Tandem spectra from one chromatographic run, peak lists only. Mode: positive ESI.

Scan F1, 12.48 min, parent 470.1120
88.0802:1 93.0735:1 95.0929:1 172.1200:1 200.1190:1 238.2304:1 280.9993:1 293.9866:1 428.1053:1 470.1118:100

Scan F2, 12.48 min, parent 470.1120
95.0859:1 105.0765:1 116.0537:1 122.0632:1 133.0980:1 227.0678:1 428.0959:1 429.0995:1 470.1114:100

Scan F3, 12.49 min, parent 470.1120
116.0571:1 172.1205:1 428.1015:1 429.1028:1 470.1113:100

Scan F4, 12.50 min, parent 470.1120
129.9818:1 172.1217:1 428.0986:1 470.1106:100

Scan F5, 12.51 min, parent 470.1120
116.0570:1 172.1213:1 279.0751:1 306.1219:1 428.1028:1 453.1183:1 470.1114:100

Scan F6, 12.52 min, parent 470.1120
79.0582:1 116.0556:1 415.2420:1 428.0978:1 452.0952:1 470.1119:100

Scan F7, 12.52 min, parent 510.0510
328.9018:17 330.9008:8 368.9221:20 370.9165:9 414.1401:24 426.0278:6 468.0408:100 469.0437:17 470.0392:50 510.0533:22

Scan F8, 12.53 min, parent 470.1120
116.0584:1 428.0989:1 470.1115:100

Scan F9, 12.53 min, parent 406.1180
141.9830:41 183.9942:13 224.9679:21 248.9686:15 266.9793:28 307.0001:17 320.0069:22 364.1064:30 388.1060:15 406.1184:100

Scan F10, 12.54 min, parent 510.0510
328.9023:17 330.9001:9 368.9212:21 370.9185:8 414.1394:24 426.0269:7 468.0407:100 469.0434:19 470.0389:57 510.0518:23

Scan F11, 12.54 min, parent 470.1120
116.0574:1 172.1209:1 342.9278:1 374.9246:1 428.0989:1 470.1117:100

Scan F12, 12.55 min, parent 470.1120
470.1124:100

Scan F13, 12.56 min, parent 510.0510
328.9035:20 330.8997:8 368.9212:21 370.9183:11 414.1413:26 426.0273:8 468.0404:100 469.0440:19 470.0390:57 510.0525:23

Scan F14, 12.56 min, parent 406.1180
141.9830:46 183.9949:12 224.9682:17 248.9677:15 266.9796:31 306.9990:15 320.0057:15 364.1068:26 388.1063:17 406.1175:100

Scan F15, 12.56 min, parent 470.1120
326.9776:1 470.1114:100

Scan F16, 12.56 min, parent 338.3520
83.0894:3 88.0795:15 102.0957:12 116.1117:4 256.2713:100 257.2741:18

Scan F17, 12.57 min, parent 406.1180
141.9830:38 165.9833:14 224.9675:20 248.9677:13 266.9793:34 306.9982:16 320.0056:17 364.1053:24 388.1068:18 406.1180:100

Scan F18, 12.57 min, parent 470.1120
172.1223:1 470.1119:100

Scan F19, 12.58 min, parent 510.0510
328.9030:21 330.8989:9 368.9205:21 370.9194:8 414.1406:26 426.0283:8 468.0400:100 469.0434:20 470.0380:59 510.0523:24

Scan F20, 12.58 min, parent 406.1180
141.9830:43 165.9826:12 224.9673:15 248.9692:13 266.9803:32 306.9991:18 320.0063:12 364.1066:23 388.1072:16 406.1166:100

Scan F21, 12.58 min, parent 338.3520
83.0899:3 88.0793:14 102.0959:10 116.1115:4 256.2705:100 257.2741:17

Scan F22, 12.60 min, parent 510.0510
328.9012:20 330.9000:8 368.9204:21 370.9201:9 414.1393:24 426.0279:7 468.0401:100 469.0426:19 470.0387:56 510.0519:23

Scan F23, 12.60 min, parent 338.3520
81.0746:3 83.0894:5 88.0795:15 93.0751:2 95.0885:3 97.1049:3 102.0950:10 116.1105:3 256.2708:100 257.2746:16

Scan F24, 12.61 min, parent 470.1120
116.0541:1 172.1210:1 235.2050:1 345.7194:1 470.1122:100

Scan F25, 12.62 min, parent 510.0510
328.9030:18 330.9000:7 368.9211:22 370.9192:9 414.1400:26 468.0411:100 469.0442:19 470.0391:56 471.0406:6 510.0530:22

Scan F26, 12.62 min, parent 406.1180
141.9832:39 183.9941:11 224.9673:18 248.9697:12 266.9789:30 306.9977:18 320.0069:16 364.1053:22 388.1069:16 406.1178:100

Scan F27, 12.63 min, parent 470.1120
172.1236:1 209.0122:1 428.1076:1 436.4114:1 470.1118:100

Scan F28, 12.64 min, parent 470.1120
428.0915:1 430.0768:1 470.1121:100

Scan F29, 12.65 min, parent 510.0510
328.9025:20 330.8982:9 368.9201:19 370.9191:8 414.1385:23 426.0287:6 468.0414:100 469.0447:21 470.0383:55 510.0519:23

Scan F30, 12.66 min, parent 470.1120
116.0560:1 428.0944:1 470.1113:100
